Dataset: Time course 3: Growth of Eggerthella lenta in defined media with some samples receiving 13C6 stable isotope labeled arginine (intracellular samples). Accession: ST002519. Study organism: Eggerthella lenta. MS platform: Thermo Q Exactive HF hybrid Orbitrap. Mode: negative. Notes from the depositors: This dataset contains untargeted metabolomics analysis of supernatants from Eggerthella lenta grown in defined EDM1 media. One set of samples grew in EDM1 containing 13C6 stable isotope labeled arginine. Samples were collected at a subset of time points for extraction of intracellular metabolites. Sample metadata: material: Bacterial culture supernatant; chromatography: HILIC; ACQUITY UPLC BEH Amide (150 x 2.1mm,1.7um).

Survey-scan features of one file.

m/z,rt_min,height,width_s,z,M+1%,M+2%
61.988,4.65,2.1e6,12,-,-,-
241.899,4.65,1.9e6,45,-,-,-
239.904,4.65,1.6e5,53,-,-,-
186.898,4.68,9.0e4,77,-,-,-
115.921,4.69,2.2e5,5,-,-,-
61.988,4.70,2.0e6,4,-,-,-
132.868,4.70,4.6e5,25,-,-,-
146.939,4.73,1.6e6,106,-,-,-
224.909,4.73,3.5e5,72,-,-,-
168.887,4.75,2.4e5,77,-,-,-
61.988,4.76,1.7e6,3,-,-,-
61.988,4.78,1.9e6,5,-,-,-
132.868,4.78,5.0e5,8,-,-,-
130.087,4.79,1.6e5,118,-,-,-
145.942,4.79,1.0e5,72,1,12,-
91.004,4.80,2.7e6,4,-,-,-
216.877,4.80,7.9e5,78,-,-,-
102.949,4.80,2.7e5,34,-,-,-
189.932,4.80,1.8e5,75,-,-,-
336.859,4.80,1.4e5,79,-,-,-
61.988,4.88,1.8e6,8,-,-,-
132.868,4.90,5.4e5,6,-,-,-
115.921,4.90,1.8e5,48,-,-,-
61.988,4.96,1.8e6,4,-,-,-
61.988,4.99,1.9e6,2,-,-,-
102.020,5.03,9.8e4,29,-,-,-
61.988,5.05,1.9e6,6,-,-,-
130.051,5.10,1.2e5,8,-,-,-
61.988,5.11,1.6e6,4,-,-,-
132.868,5.11,5.6e5,11,-,-,-
153.900,5.19,8.7e4,76,-,-,-
91.004,5.20,2.9e6,17,-,-,-
132.868,5.20,5.9e5,9,-,-,-
61.988,5.24,1.6e6,4,-,-,-
61.988,5.27,1.8e6,4,-,-,-
197.890,5.30,2.9e5,105,-,-,-
61.988,5.32,1.7e6,3,-,-,-
130.051,5.32,1.4e5,16,-,-,-
102.020,5.32,1.1e5,23,-,-,-
199.887,5.32,9.0e4,104,-,-,-
142.051,5.34,1.6e5,150,1,9,-
61.988,5.39,1.5e6,3,-,-,-
91.004,5.40,2.8e6,6,-,-,-
91.004,5.45,2.7e6,7,-,-,-
61.988,5.55,1.8e6,4,-,-,-
61.988,5.59,1.8e6,4,-,-,-
130.051,5.60,1.4e5,11,-,-,-
111.020,5.60,1.2e5,116,-,-,-
160.842,5.69,8.6e5,37,-,-,-
102.020,5.69,1.0e5,39,-,-,-
132.868,5.73,6.4e5,30,-,-,-
130.051,5.73,1.4e5,8,-,-,-
91.004,5.79,2.7e6,11,-,-,-
61.988,5.79,1.9e6,12,-,-,-
61.988,5.88,1.9e6,9,-,-,-
116.072,5.90,9.2e4,5,-,-,-
61.988,5.95,1.9e6,3,-,-,-
61.988,5.98,1.9e6,4,-,-,-
61.988,6.07,2.0e6,4,-,-,-
160.842,6.07,1.5e6,24,-,-,-
130.087,6.10,1.8e5,79,-,-,-
143.865,6.10,1.6e5,80,-,-,-
187.861,6.13,2.8e6,88,1,3,63
158.847,6.14,1.1e5,29,-,-,-
91.004,6.15,2.9e6,11,-,-,-
160.842,6.15,1.7e6,5,1,2,92
164.836,6.15,5.1e5,32,-,-,-
191.855,6.15,2.8e5,84,-,-,-
141.868,6.15,2.6e5,75,-,-,-
185.866,6.15,1.8e5,80,-,-,-
130.051,6.15,1.2e5,6,-,-,-
61.988,6.17,2.1e6,3,-,-,-
146.966,6.18,1.0e6,121,-,-,-
386.842,6.18,1.3e5,119,-,-,-
258.916,6.19,1.1e5,129,-,-,-
129.976,6.19,9.0e4,29,-,-,-
91.004,6.21,3.1e6,12,-,-,-
124.984,6.21,5.1e5,4,-,-,-
184.032,6.21,4.8e5,4,-,-,-
157.013,6.21,3.5e5,4,-,-,-
107.994,6.21,3.1e5,3,-,-,-
279.058,6.21,2.9e5,5,-,-,-
306.077,6.21,1.8e5,5,-,-,-
252.039,6.21,1.6e5,4,-,-,-
159.010,6.21,1.2e5,4,-,-,-
105.989,6.21,1.1e5,28,-,-,-
175.981,6.21,1.1e5,4,-,-,-
235.030,6.21,1.1e5,4,-,-,-
254.036,6.21,1.1e5,4,-,-,-
165.023,6.21,1.1e5,54,-,-,-
281.055,6.21,1.0e5,4,-,-,-
97.965,6.21,9.6e4,4,-,-,-
129.994,6.21,9.1e4,4,-,-,-
130.051,6.27,1.2e5,5,-,-,-
102.020,6.27,1.1e5,6,-,-,-
116.072,6.27,8.8e4,55,-,-,-
61.988,6.32,2.1e6,3,-,-,-
118.051,6.32,1.3e5,91,-,-,-
241.899,6.33,1.6e5,21,-,-,-
91.004,6.38,2.6e6,4,-,-,-
130.087,6.38,1.6e5,11,-,-,-
126.881,6.39,1.5e5,12,-,-,-
61.988,6.41,1.7e6,4,-,-,-
91.004,6.43,2.6e6,3,-,-,-
61.988,6.43,1.9e6,9,-,-,-
61.988,6.48,2.0e6,5,-,-,-
187.861,6.49,3.9e6,22,1,2,61
214.880,6.49,1.2e6,21,-,-,-
134.865,6.49,9.4e5,62,-,-,-
216.877,6.49,3.7e5,21,-,-,-
136.863,6.49,3.4e5,65,-,-,-
170.871,6.49,2.8e5,25,-,-,-
197.890,6.49,2.1e5,24,-,-,-
126.881,6.49,1.7e5,13,-,-,-
158.847,6.49,1.6e5,23,-,-,-
168.887,6.49,1.2e5,21,-,-,-
128.878,6.49,1.1e5,25,-,-,-
105.989,6.49,1.0e5,18,-,-,-
182.897,6.49,8.6e4,89,-,-,-
160.842,6.51,2.8e6,19,-,-,-
162.839,6.51,2.5e6,23,1,2,31
132.868,6.51,1.1e6,50,-,-,-
191.855,6.51,3.8e5,22,1,4,-
141.868,6.51,3.4e5,22,-,-,-
180.900,6.51,2.2e5,101,-,-,-
143.865,6.51,2.0e5,22,-,-,-
172.868,6.51,1.6e5,25,-,-,-
136.910,6.52,1.0e5,98,-,-,-
166.833,6.52,8.6e4,23,-,-,-
91.004,6.57,2.7e6,9,-,-,-
61.988,6.57,1.8e6,13,-,-,-
185.866,6.57,2.4e5,22,-,-,-
61.988,6.58,1.6e6,3,-,-,-
130.087,6.58,1.3e5,29,-,-,-
115.921,6.61,4.2e5,4,-,-,-
255.822,6.63,2.2e6,5,-,-,-
257.819,6.63,2.1e6,6,-,-,-
259.816,6.63,6.9e5,6,-,-,-
315.834,6.63,6.2e5,7,1,12,71
265.851,6.63,4.8e5,7,-,-,-
219.846,6.63,4.3e5,7,-,-,-
267.848,6.63,3.1e5,7,-,-,-
261.893,6.63,2.6e5,7,-,-,-
221.843,6.63,2.6e5,7,-,-,-
197.808,6.63,2.5e5,5,-,-,-
297.869,6.63,2.1e5,6,-,-,-
299.866,6.63,2.1e5,6,1,9,38
195.811,6.63,2.0e5,5,-,-,-
263.890,6.63,1.7e5,7,-,-,-
325.862,6.63,1.6e5,35,-,-,-
258.819,6.63,1.6e5,5,-,-,-
207.837,6.63,1.4e5,4,-,-,-
253.827,6.63,1.3e5,5,-,-,-
256.822,6.63,1.3e5,6,-,-,-
357.881,6.63,1.2e5,7,1,15,80
205.840,6.63,1.2e5,6,-,-,-
199.805,6.63,1.1e5,5,-,-,-
319.827,6.63,1.1e5,6,-,-,-
321.904,6.63,1.0e5,8,1,15,37
261.813,6.63,8.8e4,6,-,-,-
217.866,6.63,8.2e4,11,-,-,-
116.921,6.64,2.9e5,3,-,-,-
215.869,6.64,1.2e5,8,-,-,-
192.900,6.64,9.8e4,6,-,-,-
243.899,6.65,9.2e4,37,-,-,-
231.932,6.67,1.1e6,12,-,-,-
100.934,6.68,3.4e6,4,-,-,-
91.004,6.68,2.5e6,6,-,-,-
101.934,6.68,3.8e5,4,-,-,-
99.926,6.68,3.8e5,4,-,-,-
187.942,6.68,2.0e5,12,-,-,-
130.051,6.68,1.5e5,33,-,-,-
115.943,6.68,9.5e4,4,-,-,-
232.932,6.68,9.3e4,13,1,20,-
116.929,6.75,2.7e6,6,-,-,-
91.004,6.75,2.5e6,5,-,-,-
101.934,6.75,8.6e5,5,-,-,-
112.986,6.75,5.3e5,8,-,-,-
99.926,6.75,5.1e5,5,1,11,-
163.897,6.75,4.6e5,32,-,-,-
98.939,6.75,4.5e5,5,-,-,-
312.836,6.75,1.5e5,11,-,-,-
144.955,6.75,1.0e5,5,-,-,-
160.936,6.75,9.0e4,52,-,-,-
165.894,6.76,1.6e5,31,-,-,-
115.942,6.76,1.0e5,6,-,-,-
113.926,6.80,5.4e5,12,-,-,-
100.936,6.81,1.0e5,3,-,-,-
115.925,6.81,1.0e5,10,-,-,-
91.004,6.82,2.8e6,5,-,-,-
144.956,6.83,1.2e5,8,-,-,-
378.204,6.84,9.7e4,3,1,13,-
100.934,6.86,8.8e6,27,-,-,-
134.895,6.86,1.6e6,55,-,-,-
101.934,6.86,9.8e5,5,-,-,-
99.926,6.86,5.3e5,5,1,14,-
102.932,6.86,2.6e5,52,-,-,-
234.820,6.86,1.9e5,18,-,-,-
199.851,6.86,1.4e5,38,-,-,-
201.859,6.86,1.4e5,13,-,-,-
115.921,6.87,1.0e7,18,-,-,-
116.929,6.87,2.9e6,5,-,-,-
200.859,6.87,5.8e5,17,-,-,-
136.892,6.87,5.3e5,45,-,-,-
98.939,6.87,5.2e5,16,-,-,-
153.869,6.87,3.2e5,24,-,-,-
244.849,6.87,2.1e5,18,-,-,-
119.908,6.87,2.1e5,19,-,-,-
129.936,6.87,1.9e5,44,-,-,-
135.895,6.87,1.9e5,41,1,7,12
144.892,6.87,1.1e5,6,-,-,-
113.926,6.88,5.6e5,8,-,-,-
216.854,6.88,3.5e5,39,1,21,-
294.831,6.88,1.5e5,41,1,27,-
132.900,6.88,8.4e4,36,-,-,-
155.866,6.89,2.0e5,23,-,-,-
161.914,6.89,1.7e5,54,-,-,-
100.914,6.89,1.4e5,13,-,-,-
116.929,6.90,2.8e6,4,-,-,-
115.943,6.91,1.7e5,9,-,-,-
144.954,6.92,1.0e5,9,-,-,-
171.832,6.95,1.7e5,15,-,-,-
115.897,6.95,1.4e5,8,-,-,-
144.890,6.95,9.3e4,15,-,-,-
169.834,6.96,3.4e5,14,-,-,-
167.837,6.96,2.9e5,14,-,-,-
213.880,6.98,4.2e5,33,-,-,-
215.877,6.98,1.5e5,33,-,-,-
229.874,6.98,8.4e4,34,-,-,-
130.051,6.99,1.6e5,14,-,-,-
134.865,6.99,1.2e5,20,-,-,-
98.025,6.99,1.1e5,178,-,-,-
275.880,6.99,9.7e4,51,-,-,-
61.988,7.00,8.6e5,18,-,-,-
115.944,7.02,1.5e5,8,-,-,-
144.956,7.02,9.8e4,8,-,-,-
91.004,7.03,2.4e6,10,-,-,-
142.051,7.05,1.4e5,72,-,-,-
177.903,7.06,2.3e5,59,-,-,-
99.926,7.09,5.3e5,8,1,10,-
98.939,7.09,4.7e5,6,1,2,-
335.891,7.09,2.2e5,46,1,18,-
100.951,7.10,1.1e5,7,-,-,-
100.926,7.10,8.2e4,6,-,-,-
116.929,7.11,3.0e6,14,-,-,-
115.898,7.11,1.8e5,11,-,-,-
117.925,7.11,9.1e4,28,-,-,-
115.916,7.11,8.5e4,12,-,-,-
100.915,7.12,1.6e5,8,-,-,-
144.923,7.13,7.5e6,30,-,-,-
91.004,7.13,2.3e6,5,-,-,-
112.986,7.14,5.1e5,16,-,-,-
98.939,7.16,4.0e5,3,-,-,-
61.988,7.18,7.0e5,2,-,-,-
101.934,7.19,9.3e5,4,-,-,-
100.952,7.19,1.5e5,7,-,-,-
144.955,7.19,1.2e5,9,-,-,-
116.928,7.20,3.0e6,3,1,0,-
145.924,7.20,9.1e5,42,-,-,-
113.926,7.22,6.1e5,31,-,-,-
112.986,7.22,5.2e5,2,-,-,-
117.919,7.22,3.4e5,34,-,-,-
115.897,7.22,2.0e5,6,-,-,-
115.921,7.25,1.1e7,36,-,-,-
116.921,7.25,1.3e6,47,-,-,-
99.926,7.25,5.3e5,10,-,-,-
146.922,7.25,2.2e5,61,-,-,-
115.943,7.28,2.0e5,11,-,-,-
144.923,7.30,7.9e6,7,1,1,1
116.929,7.30,3.4e6,7,-,-,-
91.004,7.30,2.2e6,9,-,-,-
61.988,7.30,7.0e5,10,-,-,-
98.939,7.30,5.2e5,10,-,-,-
142.929,7.30,4.3e5,49,-,-,-
312.836,7.30,2.3e5,25,-,-,-
118.924,7.30,1.9e5,44,-,-,-
223.909,7.30,1.8e5,58,-,-,-
101.934,7.31,1.0e6,10,-,-,-
117.925,7.31,1.0e5,36,-,-,-
132.923,7.31,9.7e4,54,-,-,-
115.944,7.32,1.7e5,11,-,-,-
100.953,7.32,1.4e5,12,-,-,-
101.934,7.37,8.6e5,3,-,-,-
115.923,7.38,2.4e5,12,-,-,-
128.035,7.40,8.6e5,4,1,11,-
144.923,7.41,7.7e6,6,-,-,-
116.929,7.41,3.5e6,6,-,-,-
91.004,7.41,2.0e6,5,-,-,-
145.924,7.41,9.1e5,20,-,-,-
115.898,7.41,1.9e5,10,-,-,-
100.915,7.41,1.7e5,6,-,-,-
100.937,7.41,8.7e4,17,-,-,-
192.067,7.42,1.7e5,70,-,-,-
115.943,7.46,1.5e5,6,-,-,-
144.891,7.46,1.1e5,7,-,-,-
144.954,7.46,8.8e4,10,-,-,-
100.934,7.47,8.3e6,11,-,-,-
99.926,7.47,4.6e5,8,-,-,-
91.004,7.49,1.8e6,3,-,-,-
113.926,7.49,5.7e5,12,-,-,-
117.919,7.49,3.3e5,4,-,-,-
116.929,7.51,3.6e6,6,-,-,-
101.934,7.51,8.0e5,6,-,-,-
115.898,7.51,1.8e5,4,-,-,-
285.909,7.51,1.6e5,35,1,11,-
239.903,7.51,1.3e5,35,-,-,-
273.891,7.51,1.3e5,40,-,-,-
144.892,7.51,1.0e5,9,-,-,-
115.942,7.52,9.4e4,3,-,-,-
100.952,7.53,1.4e5,3,-,-,-
91.004,7.55,2.0e6,4,-,-,-
117.019,7.55,1.9e6,51,1,4,1
128.035,7.55,1.3e6,28,-,-,-
112.986,7.55,1.1e6,21,-,-,-
61.988,7.55,9.4e5,4,-,-,-
117.929,7.55,4.2e5,57,-,-,-
102.020,7.55,2.4e5,7,-,-,-
114.934,7.55,1.9e5,60,-,-,-
115.944,7.55,1.7e5,9,1,10,-
195.906,7.55,1.3e5,52,-,-,-
118.927,7.55,1.0e5,60,-,-,-
194.906,7.56,8.0e5,52,-,-,-
134.895,7.59,7.7e5,6,-,-,-
144.923,7.65,5.7e6,14,-,-,-
101.934,7.65,6.2e5,8,-,-,-
102.020,7.65,2.1e5,8,-,-,-
102.932,7.65,1.4e5,5,-,-,-
184.916,7.65,1.0e5,23,-,-,-
100.915,7.67,8.7e4,9,-,-,-
101.934,7.69,6.6e5,4,-,-,-
113.926,7.69,4.0e5,27,-,-,-
102.932,7.69,1.6e5,10,-,-,-
115.897,7.69,1.3e5,10,-,-,-
112.986,7.70,3.0e6,9,1,2,1
248.961,7.70,5.1e5,8,1,7,-
316.948,7.70,4.5e5,7,1,7,3
99.926,7.70,3.4e5,3,1,12,-
384.936,7.70,2.6e5,7,1,7,3
180.973,7.70,2.4e5,9,-,-,-
452.923,7.70,2.1e5,6,1,8,-
115.943,7.70,1.2e5,8,-,-,-
520.911,7.70,1.0e5,6,-,-,-
100.952,7.70,8.6e4,10,-,-,-
129.976,7.73,2.7e5,10,-,-,-
394.891,7.73,1.5e5,10,1,12,-
91.004,7.74,2.6e6,7,-,-,-
99.926,7.74,3.7e5,3,-,-,-
130.051,7.74,1.7e5,4,-,-,-
115.923,7.74,1.1e5,6,-,-,-
173.926,7.75,1.1e6,51,-,-,-
174.926,7.75,1.1e5,51,1,14,-
326.904,7.76,1.3e5,22,1,8,-
258.916,7.76,1.1e5,97,1,5,-
132.868,7.78,1.1e5,68,-,-,-
61.988,7.79,9.3e5,7,-,-,-
116.929,7.85,1.9e6,12,-,-,-
89.025,7.85,1.7e5,123,-,-,-
115.921,7.90,5.3e6,19,-,-,-
61.988,7.90,9.0e5,10,-,-,-
163.897,7.90,1.6e5,89,-,-,-
101.934,7.91,3.5e5,18,-,-,-
91.004,7.92,2.7e6,5,-,-,-
116.929,7.92,2.1e6,7,1,0,-
134.895,7.92,4.8e5,20,-,-,-
115.897,7.93,9.6e4,12,-,-,-
61.988,7.97,8.3e5,4,-,-,-
116.921,7.97,5.3e5,3,-,-,-
136.892,7.98,1.5e5,75,-,-,-
130.051,7.99,1.3e5,9,-,-,-
91.004,8.08,2.4e6,6,-,-,-
99.926,8.08,3.1e5,6,1,6,-
129.976,8.08,2.0e5,9,-,-,-
130.051,8.11,1.2e5,8,-,-,-
129.976,8.23,2.3e5,4,-,-,-
118.051,8.23,1.2e5,70,-,-,-
61.988,8.26,8.5e5,5,-,-,-
61.988,8.29,1.1e6,4,-,-,-
129.976,8.29,2.2e5,5,-,-,-
101.934,8.30,1.8e5,11,-,-,-
111.020,8.30,1.2e5,45,-,-,-
130.051,8.32,1.2e5,5,-,-,-
91.004,8.34,2.4e6,4,-,-,-
116.929,8.34,1.6e6,19,-,-,-
112.986,8.34,1.1e6,113,-,-,-
61.988,8.35,1.1e6,4,-,-,-
91.004,8.36,2.7e6,23,-,-,-
116.921,8.36,3.2e5,14,-,-,-
129.976,8.49,2.6e5,18,-,-,-
61.988,8.51,8.9e5,5,-,-,-
101.934,8.55,1.5e5,110,-,-,-
130.051,8.56,1.5e5,16,-,-,-
61.988,8.59,1.2e6,6,-,-,-
232.931,8.59,1.6e5,45,1,25,-
91.004,8.60,2.9e6,9,-,-,-
231.932,8.60,1.7e6,46,-,-,-
116.929,8.60,1.5e6,42,1,0,-
343.995,8.60,4.3e5,5,1,12,-
187.942,8.60,3.1e5,48,-,-,-
213.880,8.60,2.0e5,52,-,-,-
61.988,8.66,1.2e6,4,-,-,-
